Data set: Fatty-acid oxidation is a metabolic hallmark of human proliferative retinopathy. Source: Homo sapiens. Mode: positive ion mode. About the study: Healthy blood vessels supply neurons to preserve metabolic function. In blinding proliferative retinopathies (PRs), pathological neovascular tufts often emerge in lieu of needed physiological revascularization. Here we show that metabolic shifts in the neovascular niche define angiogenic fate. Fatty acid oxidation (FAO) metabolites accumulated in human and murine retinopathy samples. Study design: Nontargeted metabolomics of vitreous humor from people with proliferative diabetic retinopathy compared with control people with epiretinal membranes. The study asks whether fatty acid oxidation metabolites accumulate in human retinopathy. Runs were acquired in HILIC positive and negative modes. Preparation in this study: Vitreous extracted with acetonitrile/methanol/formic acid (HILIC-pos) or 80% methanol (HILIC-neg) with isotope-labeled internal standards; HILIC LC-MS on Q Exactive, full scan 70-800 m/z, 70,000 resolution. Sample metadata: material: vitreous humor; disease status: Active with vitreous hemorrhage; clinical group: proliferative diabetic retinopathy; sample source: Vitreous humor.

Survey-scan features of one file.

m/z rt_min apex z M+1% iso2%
184.002 5.74 1.5e5 - - -
140.038 5.75 1.2e6 1 3 3
473.174 5.75 1.1e6 1 22 4
453.167 5.75 6.5e5 - - -
435.157 5.75 3.7e5 1 23 -
270.316 5.75 2.4e5 1 19 -
172.956 5.75 1.5e6 - - -
98.512 5.75 1.4e6 - - -
138.995 5.75 1.2e6 - - -
113.964 5.75 9.7e5 - - -
159.969 5.75 7.7e5 - - -
154.990 5.75 5.6e5 - - -
174.953 5.75 4.9e5 - - -
180.990 5.75 4.7e5 - - -
131.930 5.75 4.5e5 - - -
139.988 5.75 3.8e5 - - -
139.963 5.75 3.4e5 - - -
186.981 5.75 3.0e5 - - -
181.988 5.75 2.8e5 - - -
97.969 5.75 2.8e5 - - -
111.020 5.75 2.3e5 - - -
213.983 5.75 2.2e5 - - -
140.962 5.75 2.2e5 - - -
140.996 5.75 2.2e5 - - -
224.012 5.75 2.1e5 - - -
527.849 5.75 2.0e5 - - -
183.986 5.75 1.8e5 - - -
386.399 5.75 1.2e5 - - -
89.507 5.75 1.2e5 - - -
133.927 5.75 1.1e5 - - -
167.074 5.76 9.9e4 - - -
304.300 5.77 7.4e5 1 20 -
454.171 5.77 1.5e5 1 14 -
535.400 5.77 1.2e5 2 64 -
126.091 5.78 1.6e6 1 6 -
125.107 5.78 7.7e5 1 6 -
143.118 5.78 4.6e5 1 9 -
320.204 5.78 1.4e5 1 25 -
186.125 5.78 1.3e5 - - -
262.180 5.79 3.6e5 1 22 -
214.085 5.79 1.8e5 - - -
375.285 5.79 1.1e5 - - -
112.050 5.80 8.7e5 1 3 3
365.125 5.80 3.0e5 - - -
175.071 5.80 2.1e5 - - -
258.109 5.80 2.0e5 - - -
202.069 5.81 2.0e5 - - -
280.090 5.81 1.7e5 - - -
296.169 5.82 5.2e5 1 13 -
262.038 5.82 5.0e5 1 9 -
214.155 5.82 2.0e5 - - -
306.002 5.82 1.2e5 - - -
246.095 5.82 1.6e6 1 7 -
368.425 5.82 1.5e6 1 24 3
80.948 5.82 1.4e5 - - -
172.956 5.83 1.1e6 - - -
98.512 5.83 1.0e6 - - -
138.995 5.83 9.0e5 - - -
154.990 5.83 4.4e5 - - -
174.953 5.83 3.3e5 - - -
111.020 5.83 1.8e5 - - -
571.429 5.83 1.8e5 2 60 -
286.310 5.83 1.3e5 1 22 -
233.190 5.85 1.8e5 1 22 -
217.068 5.86 5.9e5 - - -
188.054 5.86 2.6e5 - - -
228.269 5.86 2.2e5 1 18 -
182.048 5.86 1.5e5 - - -
259.202 5.86 1.4e5 - - -
256.263 5.86 1.3e5 1 27 -
358.368 5.86 1.3e5 - - -
224.113 5.87 3.9e5 - - -
340.394 5.87 2.6e5 1 26 -
245.074 5.87 2.3e5 - - -
202.216 5.87 2.0e5 - - -
140.082 5.87 1.9e5 - - -
138.995 5.89 1.7e6 - - -
113.964 5.89 1.4e6 - - -
159.969 5.89 1.1e6 - - -
154.990 5.89 8.2e5 - - -
139.988 5.89 7.8e5 - - -
131.930 5.89 7.7e5 - - -
174.953 5.89 7.7e5 - - -
180.990 5.89 7.7e5 - - -
186.981 5.89 5.5e5 - - -
287.889 5.89 5.5e5 - - -
97.969 5.89 4.6e5 - - -
143.959 5.89 4.6e5 - - -
181.988 5.89 4.5e5 - - -
139.963 5.89 4.5e5 - - -
111.020 5.89 4.4e5 - - -
140.996 5.89 3.9e5 - - -
213.983 5.89 3.2e5 - - -
140.962 5.89 2.5e5 - - -
174.957 5.89 2.5e5 - - -
183.986 5.89 2.4e5 - - -
224.012 5.89 2.3e5 - - -
142.962 5.89 2.2e5 - - -
133.927 5.89 2.2e5 - - -
141.983 5.89 2.2e5 - - -
328.892 5.89 2.2e5 - - -
142.959 5.89 1.8e5 - - -
145.954 5.89 1.6e5 - - -
142.991 5.89 1.3e5 - - -
230.190 5.89 1.5e5 1 18 -
258.279 5.90 8.1e5 1 14 -
170.092 5.90 5.5e5 1 7 -
244.206 5.90 2.3e5 - - -
372.243 5.90 2.3e5 1 24 -
557.413 5.90 1.5e5 2 71 -
186.222 5.91 5.2e5 1 12 -
430.389 5.91 2.7e5 1 30 -
242.284 5.91 2.5e5 1 19 -
358.228 5.91 1.9e5 - - -
200.237 5.92 1.1e6 1 13 -
312.362 5.92 5.3e5 1 23 -
272.258 5.93 1.9e5 1 23 -
244.264 5.93 1.6e5 - - -
245.186 5.94 7.8e5 1 12 -
266.075 5.94 7.5e5 1 11 -
244.093 5.94 6.8e5 1 10 -
89.035 5.94 1.7e5 - - -
487.178 5.94 1.4e5 - - -
264.232 5.94 1.3e5 1 19 -
318.300 5.94 1.0e5 - - -
428.373 5.94 1.0e5 - - -
160.097 5.95 3.6e5 - - -
125.986 5.95 2.0e5 - - -
381.079 5.95 1.7e5 - - -
85.028 5.95 1.6e5 - - -
127.039 5.95 1.5e5 - - -
360.150 5.95 1.2e5 - - -
423.064 5.95 1.1e5 - - -
340.260 5.96 2.9e5 1 19 -
145.050 5.96 1.8e5 - - -
122.096 5.96 2.6e5 1 17 -
164.074 5.96 1.6e5 - - -
146.980 5.97 1.5e6 - - -
110.020 5.97 9.1e5 - - -
98.512 5.97 7.6e5 - - -
138.995 5.97 7.2e5 - - -
172.956 5.97 4.9e5 - - -
113.964 5.97 4.7e5 - - -
159.969 5.97 4.5e5 - - -
284.331 5.97 3.4e5 1 20 -
388.254 5.97 3.4e5 1 19 -
154.990 5.97 3.1e5 - - -
180.990 5.97 2.9e5 - - -
402.358 5.97 2.9e5 1 31 -
97.969 5.97 2.3e5 - - -
139.963 5.97 1.8e5 - - -
186.981 5.97 1.5e5 - - -
224.012 5.97 1.4e5 - - -
181.988 5.97 1.2e5 - - -
143.959 5.97 1.2e5 - - -
212.118 5.97 1.1e5 - - -
183.986 5.97 1.1e5 - - -
140.996 5.97 1.0e5 - - -
230.140 5.98 6.1e5 - - -
342.140 5.98 2.2e5 - - -
139.988 5.98 2.2e5 - - -
300.165 5.98 2.1e5 - - -
593.442 5.98 1.2e5 2 62 -
153.058 5.98 9.8e4 - - -
288.290 6.00 2.7e5 1 20 -
293.063 6.00 1.9e5 - - -
383.197 6.00 9.9e4 - - -
152.043 6.01 8.1e5 1 4 -
131.064 6.01 2.6e5 1 10 -
185.103 6.01 1.5e5 - - -
290.269 6.02 2.8e5 1 12 -
321.037 6.02 1.0e5 - - -
278.248 6.02 1.2e6 1 18 -
219.174 6.02 3.8e5 1 16 -
339.207 6.03 8.6e5 1 23 -
263.074 6.03 7.1e5 1 7 -
217.155 6.04 1.7e6 1 9 -
221.045 6.04 4.4e5 - - -
274.274 6.04 1.8e5 1 17 -
214.084 6.04 1.6e5 - - -
579.427 6.04 1.4e5 1 34 -
244.227 6.04 1.3e5 - - -
364.121 6.05 7.2e5 - - -
214.085 6.05 1.3e5 - - -
98.512 6.06 2.8e5 - - -
220.968 6.06 2.4e5 - - -
294.243 6.06 1.8e5 - - -
188.152 6.07 4.4e5 1 8 -
199.063 6.07 3.6e5 - - -
128.131 6.07 1.4e5 - - -
200.201 6.07 1.4e5 - - -
148.004 6.09 9.4e5 - - -
295.151 6.09 5.2e5 1 13 -
289.227 6.09 4.8e5 1 18 -
112.050 6.09 3.7e5 - - -
420.015 6.09 2.8e5 - - -
398.033 6.09 2.8e5 - - -
258.108 6.09 2.1e5 - - -
273.019 6.09 2.0e5 - - -
441.997 6.09 1.5e5 - - -
162.040 6.09 1.5e5 - - -
251.075 6.09 1.2e5 - - -
295.000 6.09 1.1e5 - - -
795.059 6.09 1.0e5 - - -
108.011 6.09 6.0e5 - - -
251.037 6.09 3.5e5 - - -
523.048 6.09 3.0e5 - - -
773.077 6.09 2.0e5 - - -
167.048 6.09 1.7e5 - - -
127.021 6.09 1.3e5 - - -
280.090 6.09 1.2e5 - - -
87.055 6.10 6.4e5 - - -
182.190 6.10 5.4e5 1 14 -
316.285 6.10 1.3e5 - - -
360.150 6.10 1.2e5 - - -
103.956 6.11 3.2e5 - - -
261.971 6.11 1.3e5 - - -
429.971 6.11 1.3e5 - - -
307.100 6.11 1.2e5 - - -
381.079 6.12 2.2e5 1 21 -
316.982 6.12 1.6e5 - - -
157.170 6.12 1.4e5 - - -
615.455 6.12 1.4e5 2 79 -
124.087 6.13 1.6e6 - - -
169.986 6.13 1.0e6 - - -
342.139 6.13 3.5e5 - - -
162.076 6.13 2.3e5 - - -
140.071 6.13 1.1e5 - - -
218.046 6.13 1.1e5 - - -
463.979 6.13 1.0e5 - - -
228.269 6.14 1.4e6 1 14 -
467.137 6.14 2.6e5 1 21 -
200.092 6.14 1.4e5 - - -
512.102 6.14 1.4e5 - - -
101.071 6.15 5.7e5 - - -
300.290 6.15 2.1e5 - - -
601.942 6.15 1.1e5 - - -
230.211 6.16 1.5e5 - - -
184.170 6.16 1.4e5 - - -
215.139 6.16 1.7e5 - - -
87.055 6.17 6.8e5 - - -
96.044 6.17 4.9e5 1 7 -
342.139 6.18 5.4e5 - - -
150.058 6.18 5.2e5 - - -
138.995 6.18 4.5e5 - - -
162.076 6.18 4.4e5 - - -
202.068 6.18 3.1e5 - - -
184.985 6.18 2.3e5 - - -
130.050 6.18 1.9e5 - - -
139.988 6.18 1.6e5 - - -
180.087 6.18 1.5e5 - - -
601.439 6.18 1.5e5 1 25 -
180.990 6.18 1.5e5 - - -
244.079 6.19 3.6e5 1 9 21
224.113 6.19 1.8e5 - - -
214.084 6.19 1.4e5 - - -
299.306 6.20 1.6e5 1 22 -
127.073 6.21 6.1e5 - - -
246.095 6.22 1.2e6 1 8 -
86.060 6.22 1.2e6 1 4 2
150.058 6.22 1.2e6 1 5 5
245.074 6.22 1.2e6 1 7 -
189.123 6.22 2.0e5 - - -
132.048 6.22 1.3e5 - - -
172.040 6.22 1.0e5 - - -
103.956 6.23 5.1e5 - - -
121.966 6.23 3.3e5 - - -
105.954 6.23 2.4e5 - - -
123.964 6.23 1.6e5 - - -
214.085 6.23 1.3e5 - - -
187.999 6.23 1.2e5 - - -
138.995 6.23 9.8e5 - - -
113.964 6.23 7.0e5 - - -
139.988 6.23 4.2e5 - - -
154.990 6.23 3.8e5 - - -
186.981 6.23 2.8e5 - - -
131.930 6.23 2.4e5 - - -
140.996 6.23 2.2e5 - - -
327.207 6.23 2.1e5 1 18 -
110.020 6.24 1.2e6 - - -
98.512 6.24 1.0e6 - - -
172.956 6.24 7.7e5 - - -
295.151 6.24 6.1e5 1 12 9
159.969 6.24 5.7e5 - - -
180.990 6.24 3.2e5 - - -
97.969 6.24 2.3e5 - - -
174.953 6.24 2.2e5 - - -
139.963 6.24 2.1e5 - - -
143.959 6.24 1.9e5 - - -
181.988 6.24 1.8e5 - - -
140.962 6.24 1.2e5 - - -
224.012 6.24 1.1e5 - - -
201.123 6.24 1.0e5 - - -
213.983 6.24 1.0e5 - - -
364.121 6.25 1.2e6 - - -
162.076 6.25 2.8e5 - - -
267.170 6.25 2.5e5 1 13 -
432.280 6.25 2.4e5 1 23 -
342.140 6.25 2.4e5 - - -
202.069 6.25 2.2e5 - - -
130.050 6.25 2.2e5 - - -
125.986 6.25 2.1e5 - - -
147.076 6.25 2.0e5 - - -
162.041 6.25 1.4e5 - - -
637.468 6.25 1.2e5 2 71 -
265.118 6.25 1.0e5 - - -
112.051 6.26 7.7e5 - - -
405.202 6.26 2.7e5 1 27 -
272.258 6.26 2.6e5 1 20 -
134.032 6.27 6.8e5 - - -
114.066 6.27 2.4e5 - - -
271.274 6.29 4.7e5 1 18 -
341.353 6.29 2.3e5 1 20 -
205.051 6.30 2.5e5 - - -
267.077 6.30 1.9e5 - - -
101.071 6.30 9.3e5 - - -
227.086 6.30 1.6e5 - - -
623.453 6.30 1.6e5 2 69 -
211.108 6.31 1.4e5 - - -
236.178 6.32 2.3e5 1 12 -
418.157 6.32 1.2e5 - - -
165.113 6.35 6.1e5 - - -
154.072 6.35 3.9e5 - - -
118.065 6.37 8.8e5 - - -
305.158 6.37 3.8e5 - - -
295.151 6.37 2.1e5 1 14 -
206.046 6.37 1.2e5 - - -
265.091 6.37 1.2e5 - - -
157.134 6.37 1.2e5 - - -
286.115 6.37 1.0e5 - - -
167.013 6.38 1.5e5 - - -
313.321 6.38 1.1e5 - - -
146.154 6.39 1.2e5 - - -
100.050 6.40 1.6e6 - - -
205.079 6.40 1.4e5 - - -
122.032 6.42 1.2e6 1 3 -
142.123 6.42 3.4e5 - - -
293.084 6.42 1.6e5 - - -
202.999 6.42 1.0e5 - - -
274.180 6.43 2.6e5 1 18 -
645.466 6.43 1.3e5 - - -
305.084 6.47 1.1e5 - - -
227.677 6.48 1.9e5 - - -
184.144 6.48 1.4e5 - - -
523.855 6.48 1.2e5 1 39 -
101.071 6.49 1.7e6 - - -
146.980 6.49 9.0e5 - - -
285.290 6.49 2.4e5 1 20 -
385.379 6.50 7.0e5 1 23 -
135.003 6.50 5.5e5 - - -
250.178 6.50 4.2e5 - - -
268.090 6.50 2.9e5 - - -
150.091 6.50 1.3e5 - - -
245.063 6.50 1.3e5 - - -
227.175 6.50 1.7e6 2 22 -
136.048 6.50 1.4e6 - - -
217.107 6.50 6.4e5 - - -
246.108 6.50 2.5e5 - - -
498.401 6.50 2.0e5 1 31 -
214.085 6.50 1.3e5 - - -
440.139 6.50 1.1e5 - - -
475.325 6.51 8.3e5 1 24 4
364.121 6.51 6.8e5 - - -
138.091 6.51 3.8e5 - - -
80.948 6.51 3.0e5 - - -
202.068 6.51 1.5e5 - - -
116.107 6.51 1.3e5 - - -
282.170 6.51 1.2e5 - - -
476.307 6.52 1.7e5 1 24 -
217.014 6.53 3.0e5 - - -
160.133 6.53 1.5e5 - - -
144.138 6.53 1.4e5 - - -
156.138 6.54 2.8e5 - - -
270.158 6.54 2.1e5 - - -
83.085 6.54 1.1e5 - - -
186.149 6.54 1.0e5 - - -
100.112 6.55 9.4e5 1 9 -
173.081 6.55 1.2e5 - - -
158.118 6.56 1.6e5 - - -
291.045 6.57 8.6e5 - - -
381.213 6.57 4.1e5 1 12 -
194.007 6.57 1.4e5 - - -
158.030 6.57 1.1e5 - - -
177.075 6.57 5.4e5 - - -
152.022 6.57 3.9e5 - - -
146.154 6.57 2.7e5 - - -
99.042 6.57 1.9e5 - - -
307.066 6.57 1.7e5 - - -
228.122 6.58 7.0e5 - - -
137.045 6.58 6.7e5 - - -
113.477 6.58 2.8e5 - - -
250.104 6.58 2.8e5 - - -
125.090 6.58 2.4e5 - - -
667.479 6.58 2.3e5 - - -
462.146 6.58 1.7e5 - - -
114.660 6.59 3.2e5 - - -
107.070 6.59 2.7e5 - - -
290.050 6.59 1.8e5 - - -
249.061 6.60 8.0e5 1 13 -
113.476 6.60 2.7e5 - - -
